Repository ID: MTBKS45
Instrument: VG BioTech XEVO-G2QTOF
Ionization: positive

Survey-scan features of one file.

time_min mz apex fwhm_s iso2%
4.45 112.019 3.6e2 1 -
4.45 217.105 3.6e2 1 -
4.45 141.959 3.1e2 1 -
4.46 559.204 5.4e2 2 -
4.46 317.053 4.6e2 2 -
4.46 325.107 2.9e2 1 -
4.46 133.101 3.0e2 1 -
4.46 171.149 2.7e2 1 -
4.47 339.111 3.0e2 1 -
4.47 517.134 2.6e2 2 -
4.47 182.989 2.6e2 1 -
4.47 647.143 6.2e2 1 -
4.47 182.079 2.9e2 1 -
4.47 541.194 2.7e2 3 -
4.47 191.146 4.7e2 2 -
4.47 559.196 3.6e2 1 -
4.48 182.984 3.0e2 1 -
4.48 559.212 4.1e2 1 -
4.48 648.140 3.0e2 2 -
4.48 191.143 4.4e2 1 -
4.48 340.079 3.4e2 3 -
4.48 128.952 3.8e2 1 -
4.49 182.988 3.3e2 3 -
4.49 231.050 2.8e2 1 -
4.49 237.116 4.2e2 1 -
4.49 130.967 4.8e2 4 -
4.49 648.127 4.0e2 1 -
4.50 158.003 4.0e2 2 -
4.50 141.960 3.2e2 1 -
4.50 128.953 2.9e2 1 -
4.51 182.985 3.8e2 2 -
4.51 339.109 2.9e2 2 -
4.51 217.109 2.7e2 1 -
4.51 517.137 3.2e2 1 -
4.51 112.019 2.9e2 3 -
4.52 209.156 3.7e2 1 -
4.53 113.965 2.8e2 1 -
4.53 171.151 2.7e2 2 -
4.53 231.051 2.9e2 3 -
4.54 130.964 5.5e2 0 -
